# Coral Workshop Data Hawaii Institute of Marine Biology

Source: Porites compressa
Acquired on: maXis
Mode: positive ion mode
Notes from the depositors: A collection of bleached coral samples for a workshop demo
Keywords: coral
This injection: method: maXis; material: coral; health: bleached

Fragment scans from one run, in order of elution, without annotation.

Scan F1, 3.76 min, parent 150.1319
over 60% | 135.106, 134.094
25 to 60% | 120.081
5 to 25% | 136.108, 116.933, 91.058, 133.092, 107.074, 93.067, 99.946, 134.121
up to 5% | 136.978, 106.907, 105.104, 80.886, 104.864

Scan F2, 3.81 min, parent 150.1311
over 60% | 135.104, 134.097
25 to 60% | 136.108
5 to 25% | 120.084, 106.067, 150.129, 135.134, 104.056, 119.070, 106.086, 107.073, 118.067, 116.931, 135.037, 122.097, 148.114, 115.055, 121.088, 134.946, 107.980, 137.001, 93.104

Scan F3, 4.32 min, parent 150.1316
over 60% | 135.105, 134.097
5 to 25% | 120.081, 136.107, 116.932, 122.098, 137.082, 136.935, 94.074, 135.131, 134.942, 107.072, 121.860, 91.058, 90.981, 108.077, 120.935, 118.069, 133.090, 119.071, 106.063, 137.171

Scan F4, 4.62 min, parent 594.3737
over 60% | 576.351, 104.108
25 to 60% | 558.339, 577.356
5 to 25% | 132.101, 559.351, 579.359, 431.496, 559.415, 560.430, 408.761, 425.235, 576.162, 354.877, 532.390, 131.084, 105.112, 370.866, 133.106, 469.811, 252.160, 488.353

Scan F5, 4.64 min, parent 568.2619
over 60% | 277.180
25 to 60% | 351.222, 249.182, 137.063
5 to 25% | 278.184, 221.189, 364.223, 257.200, 383.245, 433.844, 320.896, 460.830, 530.799, 369.817, 401.882, 431.286, 390.895, 359.824, 303.876, 384.238, 107.970, 316.901

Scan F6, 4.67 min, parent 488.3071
over 60% | 413.267, 470.286
25 to 60% | 414.266, 342.767, 359.854, 283.102, 378.308, 414.316
5 to 25% | 380.681, 480.787, 378.207, 428.838, 253.150, 294.919, 360.859, 439.524, 122.027, 312.916, 386.981, 432.162, 378.858, 380.813

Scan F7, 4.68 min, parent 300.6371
over 60% | 244.130, 253.137
25 to 60% | 222.130, 107.088, 235.130, 231.143, 226.120, 221.108, 236.938, 214.113, 227.132
5 to 25% | 161.035, 218.086, 262.149, 205.098, 206.117

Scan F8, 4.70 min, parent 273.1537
over 60% | 107.086, 244.133
25 to 60% | 105.072, 235.119, 113.987, 131.997, 222.138, 198.209, 215.119, 264.091, 195.114, 213.119, 161.084, 163.089

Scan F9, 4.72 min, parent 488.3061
over 60% | 413.259, 470.287
25 to 60% | 471.290, 199.151, 472.311, 334.869, 431.271, 471.318
5 to 25% | 159.139, 277.140, 338.265, 249.019, 222.128, 294.892, 298.870, 325.224, 296.933, 352.859, 434.245, 373.804, 200.155, 250.853

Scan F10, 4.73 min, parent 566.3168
over 60% | 277.180, 184.074
25 to 60% | 351.221
5 to 25% | 431.179, 249.183, 137.063, 395.804, 419.835, 352.219, 453.854, 418.283, 173.016, 185.078, 241.158, 445.834, 512.760, 135.120, 193.114, 431.848, 299.152, 445.540, 250.183

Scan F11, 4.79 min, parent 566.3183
over 60% | 184.074
25 to 60% | 104.109, 185.081
5 to 25% | 277.178, 165.086, 459.080, 249.189, 302.864, 534.293, 476.834, 420.844, 443.858, 453.821, 550.282, 410.868, 234.907, 352.202, 212.918, 383.244, 351.213, 404.908, 129.105

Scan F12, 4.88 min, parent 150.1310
over 60% | 135.105
25 to 60% | 134.098, 136.110
5 to 25% | 150.128, 120.080, 109.088, 107.077, 122.098, 105.059, 104.012
up to 5% | 118.068, 106.068, 93.062, 119.023, 107.049, 120.951, 135.167, 117.062, 121.086, 134.949, 137.012, 100.953
